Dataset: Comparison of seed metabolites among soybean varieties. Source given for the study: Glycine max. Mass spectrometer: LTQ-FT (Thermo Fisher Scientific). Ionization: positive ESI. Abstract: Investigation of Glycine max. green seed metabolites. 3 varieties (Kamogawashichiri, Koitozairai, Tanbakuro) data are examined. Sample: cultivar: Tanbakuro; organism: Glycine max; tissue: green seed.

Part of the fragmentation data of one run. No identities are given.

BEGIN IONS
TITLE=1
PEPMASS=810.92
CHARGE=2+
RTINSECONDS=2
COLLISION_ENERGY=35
736.64 100
679.88 35
680.55 30
1164.56 17
788.22 15
737.54 14
722.70 13
1165.60 11
665.83 10
1221.66 8
END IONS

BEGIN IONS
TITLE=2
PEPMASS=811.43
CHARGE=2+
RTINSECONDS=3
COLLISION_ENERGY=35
736.64 100
680.54 30
679.84 28
737.66 22
1164.57 18
788.10 17
666.18 16
722.63 13
1165.59 10
1065.55 10
END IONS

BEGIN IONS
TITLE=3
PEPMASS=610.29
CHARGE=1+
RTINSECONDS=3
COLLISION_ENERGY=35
397.21 100
448.28 98
398.31 24
577.32 22
449.26 20
195.08 17
365.18 14
436.25 14
368.28 12
578.36 9
END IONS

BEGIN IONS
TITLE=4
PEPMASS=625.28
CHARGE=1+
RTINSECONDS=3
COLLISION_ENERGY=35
607.35 100
413.30 59
608.44 43
395.34 19
414.32 15
593.30 14
381.28 12
411.41 7
195.11 6
594.33 6
END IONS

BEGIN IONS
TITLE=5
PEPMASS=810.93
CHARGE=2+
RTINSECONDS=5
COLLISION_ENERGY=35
736.65 100
680.11 66
737.64 21
1164.61 21
666.08 19
722.65 15
681.06 14
787.92 13
1221.62 12
1165.65 12
END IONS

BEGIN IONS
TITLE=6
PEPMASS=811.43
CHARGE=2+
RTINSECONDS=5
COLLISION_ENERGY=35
736.61 100
680.11 56
737.60 18
666.14 18
1164.64 15
722.63 14
788.13 13
1165.56 12
681.09 11
1065.49 10
END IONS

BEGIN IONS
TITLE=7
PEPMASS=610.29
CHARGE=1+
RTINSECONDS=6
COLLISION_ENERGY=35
397.22 100
448.24 99
398.35 29
449.21 25
577.32 23
195.17 18
365.29 11
436.31 10
368.34 9
578.33 9
END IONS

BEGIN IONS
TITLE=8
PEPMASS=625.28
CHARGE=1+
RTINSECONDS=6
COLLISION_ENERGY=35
607.30 100
413.27 71
608.32 45
395.35 22
414.30 14
593.31 13
381.33 7
411.29 6
396.38 5
594.50 5
END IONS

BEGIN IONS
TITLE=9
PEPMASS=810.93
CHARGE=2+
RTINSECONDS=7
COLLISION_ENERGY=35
736.66 100
680.08 55
1164.61 21
666.11 20
722.68 20
737.56 18
788.15 18
1165.57 18
681.11 14
1221.67 12
END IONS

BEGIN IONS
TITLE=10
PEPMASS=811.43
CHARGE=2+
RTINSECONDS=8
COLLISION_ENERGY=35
736.64 100
679.80 24
737.61 24
680.41 22
1164.62 17
722.65 16
666.17 16
787.98 13
1165.63 12
681.11 10
END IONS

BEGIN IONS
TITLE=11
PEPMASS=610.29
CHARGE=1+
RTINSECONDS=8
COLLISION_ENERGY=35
397.30 100
448.28 98
398.30 24
449.28 24
577.29 23
195.21 17
368.24 12
436.14 10
365.30 10
578.30 9
END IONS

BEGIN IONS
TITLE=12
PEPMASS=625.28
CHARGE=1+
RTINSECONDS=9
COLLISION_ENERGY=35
607.29 100
413.40 42
608.28 32
395.30 14
593.26 13
414.42 13
412.80 10
381.33 8
594.25 7
411.33 6
END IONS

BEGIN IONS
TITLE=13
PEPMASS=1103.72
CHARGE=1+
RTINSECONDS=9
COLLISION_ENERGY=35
665.31 100
1043.57 37
666.37 33
1083.71 18
485.41 18
1044.57 17
647.32 17
892.42 13
607.45 11
1084.75 11
END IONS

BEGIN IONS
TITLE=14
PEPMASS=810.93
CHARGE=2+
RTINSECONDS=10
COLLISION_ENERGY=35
736.67 100
680.09 57
737.60 24
1164.62 22
666.15 17
788.21 16
1165.61 11
681.05 11
723.21 9
722.49 9
END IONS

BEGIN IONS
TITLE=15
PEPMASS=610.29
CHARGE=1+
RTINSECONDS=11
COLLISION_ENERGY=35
397.27 100
448.29 82
398.27 25
577.34 22
449.39 19
195.10 16
365.21 15
436.17 13
368.36 10
236.19 8
END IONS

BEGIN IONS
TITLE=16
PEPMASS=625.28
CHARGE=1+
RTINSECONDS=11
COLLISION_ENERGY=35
607.35 100
413.26 57
608.38 35
395.38 18
593.36 17
414.34 13
411.28 10
381.30 8
594.31 7
195.15 6
END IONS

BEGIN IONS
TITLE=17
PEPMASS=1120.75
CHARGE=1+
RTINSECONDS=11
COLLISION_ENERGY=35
1102.58 100
1044.50 42
666.42 38
665.32 29
1101.51 27
1084.71 13
971.60 8
667.46 6
648.72 6
647.29 6
END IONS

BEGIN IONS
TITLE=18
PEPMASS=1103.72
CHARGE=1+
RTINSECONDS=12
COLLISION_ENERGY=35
665.32 100
1043.47 36
666.38 33
1044.51 26
1083.62 22
647.37 18
892.43 15
1084.66 14
1045.59 13
667.29 12
END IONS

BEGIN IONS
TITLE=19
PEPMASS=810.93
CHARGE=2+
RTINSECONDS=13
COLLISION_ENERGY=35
736.49 100
680.11 89
737.13 79
666.15 31
1164.65 30
788.21 27
722.67 22
1165.63 19
681.07 18
1221.58 14
END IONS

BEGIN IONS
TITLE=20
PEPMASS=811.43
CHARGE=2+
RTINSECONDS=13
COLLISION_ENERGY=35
736.63 100
680.16 60
1164.57 23
737.66 20
788.08 20
722.62 15
1165.57 14
666.15 14
681.03 13
1221.67 10
END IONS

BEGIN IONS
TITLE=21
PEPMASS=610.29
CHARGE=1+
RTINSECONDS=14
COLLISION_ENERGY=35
448.25 100
397.33 89
449.31 28
398.35 27
577.33 23
195.20 16
436.22 13
365.27 13
368.28 12
396.51 11
END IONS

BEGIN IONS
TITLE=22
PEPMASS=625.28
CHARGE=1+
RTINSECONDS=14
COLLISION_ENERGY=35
607.35 100
413.28 53
608.38 25
395.30 15
593.33 12
381.33 11
414.36 11
411.20 6
412.60 5
195.16 5
END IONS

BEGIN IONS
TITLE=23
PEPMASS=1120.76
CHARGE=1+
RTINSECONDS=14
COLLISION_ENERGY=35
1102.48 100
1044.38 64
1084.55 43
666.42 43
665.24 36
1101.64 19
570.62 17
893.44 14
892.60 11
1103.59 8
END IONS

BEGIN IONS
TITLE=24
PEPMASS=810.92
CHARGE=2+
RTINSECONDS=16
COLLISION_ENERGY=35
680.07 100
737.10 94
736.38 87
666.11 29
1164.64 29
788.13 28
680.95 20
1165.62 19
722.42 17
723.15 16
END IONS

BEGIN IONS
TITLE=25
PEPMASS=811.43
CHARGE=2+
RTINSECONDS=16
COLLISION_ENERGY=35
736.65 100
680.09 58
788.17 20
737.58 19
1164.58 17
722.65 16
1165.54 12
666.61 11
665.88 10
1221.70 9
END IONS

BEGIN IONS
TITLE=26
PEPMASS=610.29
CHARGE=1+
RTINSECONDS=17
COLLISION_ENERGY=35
397.18 100
448.25 96
577.36 24
398.29 23
449.24 20
195.13 16
436.13 14
365.23 12
368.23 10
578.32 8
END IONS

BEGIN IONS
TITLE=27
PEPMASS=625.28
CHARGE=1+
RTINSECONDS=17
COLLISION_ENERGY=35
607.34 100
413.33 55
608.46 37
395.25 20
414.39 18
593.29 14
381.34 11
396.32 6
195.11 5
594.29 4
END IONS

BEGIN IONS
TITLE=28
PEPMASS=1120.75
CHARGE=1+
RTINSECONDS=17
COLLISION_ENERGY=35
1102.50 100
666.32 45
1044.47 39
665.42 31
570.74 20
1101.42 19
667.38 11
1084.62 11
892.51 6
648.51 6
END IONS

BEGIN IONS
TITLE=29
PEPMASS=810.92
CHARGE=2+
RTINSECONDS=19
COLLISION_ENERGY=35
737.06 100
680.11 95
736.42 94
1164.59 35
666.12 29
788.16 25
723.13 22
680.99 21
1165.63 17
1221.62 15
END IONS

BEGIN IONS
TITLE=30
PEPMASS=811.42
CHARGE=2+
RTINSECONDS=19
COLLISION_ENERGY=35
737.10 100
680.11 91
736.40 88
788.15 30
1164.57 30
722.67 24
681.15 18
1165.61 18
738.14 14
1221.59 13
END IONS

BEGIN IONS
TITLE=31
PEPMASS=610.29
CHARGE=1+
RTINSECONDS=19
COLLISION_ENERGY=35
397.26 100
448.25 91
398.30 27
449.30 25
577.37 22
195.13 14
436.13 12
365.29 11
236.24 10
368.21 10
END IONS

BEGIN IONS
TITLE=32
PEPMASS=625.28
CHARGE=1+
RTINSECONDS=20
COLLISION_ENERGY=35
607.26 100
413.20 58
608.32 31
395.36 16
414.29 16
593.31 13
381.32 7
411.30 7
195.18 5
448.36 5
END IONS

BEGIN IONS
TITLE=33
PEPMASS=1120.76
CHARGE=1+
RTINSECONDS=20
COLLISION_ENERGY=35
1102.64 100
666.30 44
1044.46 40
1101.64 31
665.29 24
1084.69 21
860.72 8
893.36 7
1103.60 7
541.59 5
END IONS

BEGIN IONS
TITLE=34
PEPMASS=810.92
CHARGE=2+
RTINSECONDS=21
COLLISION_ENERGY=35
736.65 100
680.09 51
737.59 24
666.18 20
1164.60 17
788.12 17
681.05 16
1165.53 12
1221.61 9
1065.58 9
END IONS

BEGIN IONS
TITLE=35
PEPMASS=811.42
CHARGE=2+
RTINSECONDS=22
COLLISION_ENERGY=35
736.64 100
680.10 51
666.15 19
737.58 18
1164.57 16
722.70 15
1165.47 12
787.81 10
680.96 9
1065.57 8
END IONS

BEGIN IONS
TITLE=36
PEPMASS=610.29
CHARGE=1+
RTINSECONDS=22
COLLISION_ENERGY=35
397.36 100
448.23 89
577.36 24
449.27 22
398.32 22
195.12 16
365.29 15
436.32 13
396.71 10
368.34 10
END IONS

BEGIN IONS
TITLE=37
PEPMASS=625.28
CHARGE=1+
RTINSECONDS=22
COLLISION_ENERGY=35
607.34 100
413.36 55
608.31 32
395.29 18
414.34 14
593.27 14
381.26 10
412.75 7
396.19 6
195.15 4
END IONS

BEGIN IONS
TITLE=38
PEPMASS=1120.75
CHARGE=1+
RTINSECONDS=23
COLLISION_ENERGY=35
1102.69 100
665.40 53
666.41 46
1101.87 36
1084.62 31
1044.53 24
892.82 10
667.30 10
893.49 9
648.39 9
END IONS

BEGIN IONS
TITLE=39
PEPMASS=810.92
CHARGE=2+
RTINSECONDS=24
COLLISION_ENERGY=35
736.62 100
679.85 39
680.58 37
737.58 21
788.18 18
1164.58 18
666.62 13
1165.61 13
665.85 10
723.18 10
END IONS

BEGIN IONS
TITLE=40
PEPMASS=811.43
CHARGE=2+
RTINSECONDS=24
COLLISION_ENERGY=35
737.11 100
736.36 99
680.60 57
679.83 56
788.20 33
1164.57 30
1165.62 18
722.43 17
666.67 16
665.84 15
END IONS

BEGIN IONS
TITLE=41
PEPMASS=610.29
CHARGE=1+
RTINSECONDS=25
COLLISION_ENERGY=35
397.21 100
448.27 92
577.34 25
398.29 24
449.27 22
195.18 15
365.20 14
368.23 11
436.23 11
236.19 7
END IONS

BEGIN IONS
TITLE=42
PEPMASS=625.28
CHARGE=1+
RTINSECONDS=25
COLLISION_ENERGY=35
607.33 100
413.29 53
608.39 33
395.30 16
593.44 15
414.28 12
381.32 9
411.33 7
594.44 5
195.21 5
END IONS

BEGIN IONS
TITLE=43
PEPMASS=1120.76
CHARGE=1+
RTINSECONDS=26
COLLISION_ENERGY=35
1102.61 100
666.50 50
1101.50 44
665.42 40
1044.44 32
1084.85 15
1103.56 12
893.42 10
667.44 10
1045.49 9
END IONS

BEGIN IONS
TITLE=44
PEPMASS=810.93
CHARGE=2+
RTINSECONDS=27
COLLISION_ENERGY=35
736.60 100
680.53 37
679.87 34
1164.63 19
737.66 19
666.12 18
722.69 16
788.13 16
1165.70 11
1065.52 10
END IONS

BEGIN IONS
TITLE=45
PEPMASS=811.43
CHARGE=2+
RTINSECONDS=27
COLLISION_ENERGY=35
736.66 100
680.10 58
737.55 22
1164.61 21
722.66 18
788.20 17
666.09 15
1221.66 12
1165.60 12
681.08 11
END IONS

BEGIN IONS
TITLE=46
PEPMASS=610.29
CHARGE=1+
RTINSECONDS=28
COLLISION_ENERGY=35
397.30 100
448.29 92
398.31 25
577.33 23
449.30 23
195.14 18
436.10 15
365.29 14
368.33 11
236.20 9
END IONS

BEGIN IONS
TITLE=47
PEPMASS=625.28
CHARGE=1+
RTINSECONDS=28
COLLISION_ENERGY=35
607.43 100
413.27 63
608.34 29
395.29 17
593.37 16
414.40 15
381.33 7
411.29 7
396.26 6
594.35 4
END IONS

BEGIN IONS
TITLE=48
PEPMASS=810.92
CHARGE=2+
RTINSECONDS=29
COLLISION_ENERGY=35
736.61 100
680.65 38
679.82 33
1164.64 17
737.50 15
722.63 14
788.12 14
666.42 13
1165.61 10
1221.64 8
END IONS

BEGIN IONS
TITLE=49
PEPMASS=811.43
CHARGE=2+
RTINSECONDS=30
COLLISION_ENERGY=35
737.09 100
736.38 91
680.50 59
679.81 49
1164.57 30
788.16 26
1165.56 20
665.92 19
723.12 17
1221.59 16
END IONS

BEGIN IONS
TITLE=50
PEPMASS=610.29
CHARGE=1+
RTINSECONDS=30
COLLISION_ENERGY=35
397.34 100
448.20 91
449.23 32
577.29 26
398.28 25
195.21 17
368.28 16
396.51 11
436.22 11
365.25 10
END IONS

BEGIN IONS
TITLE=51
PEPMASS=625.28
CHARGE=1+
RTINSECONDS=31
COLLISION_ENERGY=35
607.35 100
413.25 60
608.42 36
395.31 19
593.31 17
414.37 16
411.34 11
381.38 6
594.38 6
450.38 4
END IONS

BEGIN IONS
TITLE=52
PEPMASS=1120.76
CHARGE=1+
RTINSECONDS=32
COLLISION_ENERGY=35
1102.60 100
666.40 55
1044.50 35
1101.46 21
1085.11 15
665.54 14
570.67 10
860.68 9
893.62 7
1045.86 6
END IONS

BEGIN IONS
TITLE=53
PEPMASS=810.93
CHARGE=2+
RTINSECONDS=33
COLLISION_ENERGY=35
736.67 100
680.14 68
1164.56 20
737.57 17
666.06 16
788.16 16
1165.57 15
722.69 12
1065.61 9
681.14 9
END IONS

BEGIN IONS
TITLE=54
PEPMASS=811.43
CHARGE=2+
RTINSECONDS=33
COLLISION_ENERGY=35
736.64 100
680.08 56
737.52 21
1164.60 19
666.13 18
722.69 18
788.06 17
681.08 16
1165.59 11
793.26 8
END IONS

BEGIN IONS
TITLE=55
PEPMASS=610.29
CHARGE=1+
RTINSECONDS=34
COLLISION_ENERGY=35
397.25 100
448.24 97
398.34 28
577.29 23
449.34 22
195.20 17
365.16 16
436.26 13
368.32 11
578.39 10
END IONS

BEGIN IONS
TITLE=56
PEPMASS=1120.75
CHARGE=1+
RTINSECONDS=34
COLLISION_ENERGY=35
1102.45 100
1044.52 43
666.39 34
1084.63 28
665.28 17
648.40 14
893.58 10
892.63 9
1085.46 7
1103.76 6
END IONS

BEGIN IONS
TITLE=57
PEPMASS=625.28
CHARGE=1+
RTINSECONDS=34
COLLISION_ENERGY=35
607.36 100
413.26 55
608.44 40
395.33 19
414.34 14
593.40 13
411.30 7
381.25 7
609.58 5
322.25 5
END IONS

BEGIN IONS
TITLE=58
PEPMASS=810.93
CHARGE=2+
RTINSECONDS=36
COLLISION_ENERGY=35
736.63 100
680.08 61
737.58 21
1164.57 18
788.16 16
681.09 13
722.71 12
1165.61 12
665.95 12
1065.55 10
END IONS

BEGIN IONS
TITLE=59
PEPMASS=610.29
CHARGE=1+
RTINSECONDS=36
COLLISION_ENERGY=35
397.27 100
448.25 95
577.31 24
398.35 23
449.26 22
195.10 17
436.21 14
365.26 13
368.23 9
578.27 8
END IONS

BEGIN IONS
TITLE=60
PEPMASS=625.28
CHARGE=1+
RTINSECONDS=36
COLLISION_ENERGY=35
607.37 100
413.21 49
608.40 33
593.33 15
414.39 14
395.30 12
381.31 9
411.39 6
396.33 5
195.08 4
END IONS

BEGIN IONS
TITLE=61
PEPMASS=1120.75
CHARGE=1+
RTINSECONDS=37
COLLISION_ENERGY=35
1102.47 100
1044.49 70
665.35 57
666.48 53
1084.81 38
570.49 23
893.37 17
1101.43 17
892.32 12
667.28 10
END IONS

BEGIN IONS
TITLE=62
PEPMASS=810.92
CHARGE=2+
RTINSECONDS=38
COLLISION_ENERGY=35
736.63 100
679.85 34
680.58 33
788.14 19
737.58 18
1164.62 18
666.11 17
722.63 15
1065.52 10
1165.60 10
END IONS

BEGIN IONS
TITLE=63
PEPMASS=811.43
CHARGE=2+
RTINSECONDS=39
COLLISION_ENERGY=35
736.62 100
680.11 52
1164.62 18
737.62 18
788.12 17
666.12 16
722.68 13
681.12 12
1165.62 12
1065.58 8
END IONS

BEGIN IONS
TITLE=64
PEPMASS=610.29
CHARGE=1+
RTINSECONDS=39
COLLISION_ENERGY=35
448.28 100
397.30 92
577.30 27
449.28 27
398.30 24
195.08 19
365.29 12
436.32 11
396.45 10
236.29 9
END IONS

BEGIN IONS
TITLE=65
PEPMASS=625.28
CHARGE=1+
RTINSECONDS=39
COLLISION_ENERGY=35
607.32 100
413.19 63
608.34 43
395.30 23
593.26 16
414.36 16
381.32 10
396.24 8
411.25 8
594.39 7
END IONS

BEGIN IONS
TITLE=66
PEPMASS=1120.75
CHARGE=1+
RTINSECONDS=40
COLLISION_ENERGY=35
1102.53 100
665.36 90
666.33 76
1044.44 64
1101.55 40
1084.61 21
1085.78 20
892.63 15
647.47 10
1103.70 9
END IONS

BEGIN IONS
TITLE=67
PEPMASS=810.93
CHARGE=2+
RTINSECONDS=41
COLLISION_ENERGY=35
736.64 100
680.14 57
737.59 20
1164.62 20
722.72 17
788.18 17
1165.67 13
681.13 11
665.90 11
1221.66 11
END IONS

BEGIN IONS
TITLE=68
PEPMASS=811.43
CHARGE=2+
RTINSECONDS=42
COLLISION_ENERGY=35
736.65 100
679.89 34
680.54 32
1164.52 20
737.57 16
666.12 12
1165.55 12
722.40 12
1065.59 12
723.12 11
END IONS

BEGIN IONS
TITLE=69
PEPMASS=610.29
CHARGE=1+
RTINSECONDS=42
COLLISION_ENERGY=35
397.30 100
448.29 96
577.34 27
398.25 25
449.30 25
195.17 17
436.24 15
368.18 13
365.27 12
578.27 10
END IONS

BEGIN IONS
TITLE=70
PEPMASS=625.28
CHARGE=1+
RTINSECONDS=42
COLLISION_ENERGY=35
607.33 100
413.29 53
608.40 34
395.32 17
414.30 14
593.41 13
381.35 7
594.42 6
411.36 6
396.32 5
END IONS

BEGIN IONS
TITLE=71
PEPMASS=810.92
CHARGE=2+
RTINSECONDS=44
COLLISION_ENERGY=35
737.11 100
736.40 95
679.95 66
680.62 51
1164.51 31
1165.54 22
665.95 20
722.69 20
787.80 16
666.71 14
END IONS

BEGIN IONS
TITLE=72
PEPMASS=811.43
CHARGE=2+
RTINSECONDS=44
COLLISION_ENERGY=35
736.63 100
679.91 33
680.54 32
737.62 23
1164.59 19
788.12 17
1165.63 11
666.58 10
722.39 9
723.16 9
END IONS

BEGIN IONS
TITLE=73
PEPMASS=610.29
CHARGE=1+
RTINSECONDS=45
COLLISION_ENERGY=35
397.31 100
448.25 98
577.28 27
449.24 26
398.39 26
195.14 17
365.20 13
436.33 10
368.30 10
396.41 10
END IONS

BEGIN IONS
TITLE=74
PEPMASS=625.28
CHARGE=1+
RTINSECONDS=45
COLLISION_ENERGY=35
607.34 100
413.30 61
608.51 37
395.29 20
593.36 14
414.28 11
381.30 9
411.27 7
195.16 7
412.62 6
END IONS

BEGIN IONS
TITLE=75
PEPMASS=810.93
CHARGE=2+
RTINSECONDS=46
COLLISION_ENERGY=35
737.11 100
736.36 89
679.79 57
680.56 51
1164.62 31
788.17 25
665.84 21
1165.61 20
722.93 15
1222.66 15
END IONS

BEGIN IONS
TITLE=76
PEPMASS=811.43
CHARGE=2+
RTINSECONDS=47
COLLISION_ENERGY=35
736.66 100
680.15 58
737.58 24
1164.67 21
666.17 17
788.29 17
722.73 14
681.16 11
1165.63 10
1065.65 7
END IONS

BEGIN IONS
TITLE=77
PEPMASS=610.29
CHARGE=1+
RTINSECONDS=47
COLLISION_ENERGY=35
448.28 100
397.30 91
398.34 27
449.33 27
577.35 22
195.12 17
436.29 14
365.27 13
368.39 10
236.20 10
END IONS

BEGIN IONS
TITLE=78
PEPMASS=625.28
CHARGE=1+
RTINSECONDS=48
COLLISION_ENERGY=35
607.30 100
413.22 60
608.30 35
593.32 19
395.32 17
411.34 10
414.30 10
381.34 6
354.27 5
448.34 5
END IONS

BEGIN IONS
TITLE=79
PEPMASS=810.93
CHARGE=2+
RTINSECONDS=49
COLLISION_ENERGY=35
736.63 100
680.12 61
1164.66 23
737.60 21
722.65 19
680.96 19
788.24 17
665.92 11
1165.62 11
1221.64 10
END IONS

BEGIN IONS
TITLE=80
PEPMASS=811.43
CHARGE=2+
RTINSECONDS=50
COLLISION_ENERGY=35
736.63 100
679.86 36
680.58 25
737.58 18
1164.55 16
722.62 13
665.84 12
1165.63 11
1221.61 10
787.86 10
END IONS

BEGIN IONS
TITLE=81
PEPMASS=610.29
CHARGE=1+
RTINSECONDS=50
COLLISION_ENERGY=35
397.31 100
448.33 97
577.49 29
398.28 25
449.31 23
195.08 19
436.26 12
368.26 12
365.30 12
236.28 10
END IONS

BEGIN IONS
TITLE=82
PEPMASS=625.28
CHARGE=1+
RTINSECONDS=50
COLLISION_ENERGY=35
607.31 100
413.26 51
608.35 48
414.36 17
395.21 16
593.32 13
381.23 9
411.44 6
195.23 4
396.27 3
END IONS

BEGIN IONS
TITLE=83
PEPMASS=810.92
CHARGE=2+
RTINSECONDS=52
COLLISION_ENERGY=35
737.10 100
736.39 88
680.55 55
679.87 52
1164.55 38
666.11 32
788.21 29
1165.65 21
722.56 21
1221.66 17
END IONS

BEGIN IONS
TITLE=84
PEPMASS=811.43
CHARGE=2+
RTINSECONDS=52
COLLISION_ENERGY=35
736.42 100
737.19 95
680.11 91
722.62 31
1164.60 29
788.50 28
666.58 20
680.90 17
1221.60 16
1065.46 15
END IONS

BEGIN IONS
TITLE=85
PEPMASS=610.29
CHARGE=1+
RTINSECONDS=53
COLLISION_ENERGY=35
397.21 100
448.29 78
449.28 23
398.26 22
577.32 20
195.19 13
436.30 11
365.35 11
368.22 10
578.29 9
END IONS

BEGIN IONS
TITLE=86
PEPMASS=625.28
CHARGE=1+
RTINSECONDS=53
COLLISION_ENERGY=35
607.36 100
413.24 58
608.39 38
395.39 23
593.33 16
414.22 12
381.37 9
195.08 6
411.40 4
448.41 4
END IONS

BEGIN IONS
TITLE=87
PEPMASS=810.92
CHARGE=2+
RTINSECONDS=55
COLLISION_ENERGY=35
736.66 100
680.11 64
666.19 21
737.50 19
1164.63 18
722.86 18
1165.65 12
681.11 11
788.62 10
787.96 10
END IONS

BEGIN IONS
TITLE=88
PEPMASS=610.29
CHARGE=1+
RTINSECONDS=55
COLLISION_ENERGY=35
397.20 100
448.22 95
398.34 27
449.29 25
577.32 20
195.23 15
365.21 13
368.17 11
436.25 10
578.30 7
END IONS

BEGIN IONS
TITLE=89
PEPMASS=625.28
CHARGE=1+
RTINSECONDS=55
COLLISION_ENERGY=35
607.30 100
413.29 55
608.38 32
395.35 15
593.42 13
414.31 11
195.00 6
381.35 6
411.23 6
594.41 5
END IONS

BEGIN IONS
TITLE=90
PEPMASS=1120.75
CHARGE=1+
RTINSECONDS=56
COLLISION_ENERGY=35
1102.44 100
1044.49 48
666.54 32
665.35 27
1084.43 22
1101.32 11
1045.30 8
648.58 6
893.61 5
1007.56 4
END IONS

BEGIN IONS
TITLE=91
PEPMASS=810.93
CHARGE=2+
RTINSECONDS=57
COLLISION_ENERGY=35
736.61 100
680.10 64
666.05 21
1164.61 19
722.61 18
737.54 16
681.14 13
1165.59 12
787.97 10
1065.54 10
END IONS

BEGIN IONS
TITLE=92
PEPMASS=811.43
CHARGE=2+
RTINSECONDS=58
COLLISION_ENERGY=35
736.35 100
680.08 100
736.97 80
737.65 39
1164.64 35
666.12 32
788.13 28
1165.59 23
681.09 22
723.11 19
END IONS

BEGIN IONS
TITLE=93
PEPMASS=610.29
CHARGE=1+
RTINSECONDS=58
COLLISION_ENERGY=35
397.22 100
448.27 92
398.31 27
449.22 22
577.29 20
195.19 15
436.16 12
365.25 11
578.33 9
236.10 9
END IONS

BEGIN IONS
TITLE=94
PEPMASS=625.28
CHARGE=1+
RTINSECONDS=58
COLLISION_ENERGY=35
607.36 100
413.30 50
608.42 33
395.25 18
593.40 15
414.38 11
411.34 6
381.31 6
448.18 5
195.11 5
END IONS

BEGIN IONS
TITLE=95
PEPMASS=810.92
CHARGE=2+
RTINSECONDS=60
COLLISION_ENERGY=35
680.07 100
736.41 98
737.11 98
788.17 29
1164.55 28
681.04 24
1165.52 22
722.69 20
665.84 20
666.63 19
END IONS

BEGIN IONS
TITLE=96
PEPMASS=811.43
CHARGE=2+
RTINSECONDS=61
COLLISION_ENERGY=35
736.68 100
680.17 52
737.59 26
1164.64 20
788.11 16
722.74 14
681.13 13
1221.59 9
1165.70 9
665.88 8
END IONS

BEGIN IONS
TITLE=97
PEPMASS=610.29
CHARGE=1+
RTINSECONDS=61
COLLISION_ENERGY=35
397.29 100
448.29 95
577.30 23
398.27 23
449.32 20
436.25 18
195.14 15
365.31 13
368.19 11
578.37 9
END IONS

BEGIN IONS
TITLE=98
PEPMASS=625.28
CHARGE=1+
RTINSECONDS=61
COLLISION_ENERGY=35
607.35 100
413.26 58
608.37 42
395.24 19
593.30 15
414.35 11
411.21 9
381.17 8
396.27 5
594.42 5
END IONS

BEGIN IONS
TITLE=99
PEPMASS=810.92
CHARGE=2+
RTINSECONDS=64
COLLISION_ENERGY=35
736.64 100
679.89 39
680.57 28
737.60 23
1164.55 20
666.16 19
722.68 18
788.54 13
1165.56 12
1065.53 10
END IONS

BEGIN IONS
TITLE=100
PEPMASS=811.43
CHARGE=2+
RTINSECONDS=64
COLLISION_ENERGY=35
736.66 100
680.14 54
737.60 21
1164.57 20
788.15 17
666.10 16
681.10 14
722.70 13
1165.62 11
1065.56 9
END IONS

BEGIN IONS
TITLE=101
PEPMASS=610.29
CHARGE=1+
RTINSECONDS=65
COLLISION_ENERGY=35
397.26 100
448.24 93
398.32 24
577.33 23
449.38 21
195.19 15
436.22 15
365.21 11
368.31 10
236.20 8
END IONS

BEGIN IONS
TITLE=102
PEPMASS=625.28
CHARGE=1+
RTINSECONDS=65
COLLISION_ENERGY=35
607.30 100
413.31 52
608.40 29
395.35 28
593.40 16
414.31 15
381.36 11
411.32 7
594.31 5
324.10 4
END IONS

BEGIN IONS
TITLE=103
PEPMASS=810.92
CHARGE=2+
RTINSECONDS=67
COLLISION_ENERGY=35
680.13 100
737.10 91
736.38 83
1164.60 30
666.04 27
788.17 22
681.17 16
722.30 14
1221.65 13
1065.56 13
END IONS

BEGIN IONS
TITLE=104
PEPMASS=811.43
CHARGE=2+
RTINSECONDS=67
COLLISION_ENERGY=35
736.68 100
680.06 65
666.15 18
1164.56 17
681.03 16
722.61 15
737.52 14
788.22 13
1165.69 9
1065.57 9
END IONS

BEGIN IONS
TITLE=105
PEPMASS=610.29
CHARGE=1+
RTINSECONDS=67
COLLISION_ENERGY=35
448.25 100
397.29 96
449.25 24
577.32 24
398.30 23
195.13 16
365.26 14
436.12 13
368.27 12
396.61 11
END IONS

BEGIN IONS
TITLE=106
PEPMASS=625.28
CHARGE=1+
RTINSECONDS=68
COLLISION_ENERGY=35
607.36 100
413.32 52
608.41 37
395.37 15
593.22 11
414.29 10
381.34 7
411.39 5
382.40 4
363.27 4
END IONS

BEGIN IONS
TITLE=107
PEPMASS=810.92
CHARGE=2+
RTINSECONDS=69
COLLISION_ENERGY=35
736.38 100
737.09 75
679.91 56
680.59 44
1164.62 33
788.19 24
1165.68 20
666.69 20
723.16 19
722.43 19
END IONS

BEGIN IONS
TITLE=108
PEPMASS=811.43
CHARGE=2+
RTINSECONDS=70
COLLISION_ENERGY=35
736.68 100
679.89 37
680.55 31
737.63 26
1164.54 20
666.20 17
722.70 14
787.94 13
1165.56 12
788.64 10
END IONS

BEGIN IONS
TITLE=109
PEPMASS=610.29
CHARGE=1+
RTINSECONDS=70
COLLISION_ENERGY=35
448.28 100
397.29 96
449.32 25
398.30 23
577.25 23
195.07 17
436.16 13
365.32 13
368.23 10
396.40 9
END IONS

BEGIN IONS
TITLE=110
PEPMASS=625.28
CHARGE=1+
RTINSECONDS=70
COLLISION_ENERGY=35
607.39 100
413.26 55
608.39 40
414.25 16
593.28 15
395.30 13
411.35 8
381.29 8
594.41 7
412.34 5
END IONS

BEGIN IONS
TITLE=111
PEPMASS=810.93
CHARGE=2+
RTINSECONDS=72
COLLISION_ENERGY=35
736.68 100
680.09 54
737.72 22
666.12 20
1164.60 20
722.77 19
681.10 17
788.16 12
1221.63 10
1165.70 10
END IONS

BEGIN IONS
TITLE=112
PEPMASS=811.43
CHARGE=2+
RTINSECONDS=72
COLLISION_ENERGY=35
736.64 100
680.10 48
666.15 24
737.59 21
1164.61 21
788.17 19
722.61 16
1165.64 16
681.05 10
1065.51 10
END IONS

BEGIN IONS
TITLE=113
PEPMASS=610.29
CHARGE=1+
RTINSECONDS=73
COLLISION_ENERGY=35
448.31 100
397.29 100
398.24 26
577.33 26
449.27 24
195.08 16
365.27 14
396.50 13
368.29 12
436.22 10
END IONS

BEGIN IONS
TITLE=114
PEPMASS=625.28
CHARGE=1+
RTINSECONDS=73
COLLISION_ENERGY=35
607.36 100
413.22 69
608.34 37
395.42 23
593.33 22
414.32 15
381.19 12
411.31 7
195.10 5
354.25 4
END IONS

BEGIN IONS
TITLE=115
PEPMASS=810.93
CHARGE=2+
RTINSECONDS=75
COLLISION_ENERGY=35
737.07 100
736.37 96
680.57 62
679.82 61
1164.64 35
788.17 27
722.62 27
666.57 18
1165.59 17
1221.60 17
END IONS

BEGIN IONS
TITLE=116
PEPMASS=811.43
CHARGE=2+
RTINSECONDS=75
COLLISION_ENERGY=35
736.68 100
680.11 55
737.65 22
722.69 16
1164.60 15
788.17 13
681.08 12
666.18 12
1165.59 11
1221.68 8
END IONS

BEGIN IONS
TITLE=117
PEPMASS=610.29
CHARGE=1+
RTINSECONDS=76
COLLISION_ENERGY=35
448.30 100
397.32 96
398.31 24
577.36 22
449.30 21
195.18 17
436.22 12
368.24 12
365.22 12
578.40 8
END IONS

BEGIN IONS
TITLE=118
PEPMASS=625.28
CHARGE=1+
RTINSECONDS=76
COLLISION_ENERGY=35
607.32 100
413.25 63
608.37 41
395.38 21
593.37 19
414.42 10
411.31 10
381.33 9
396.37 6
195.07 6
END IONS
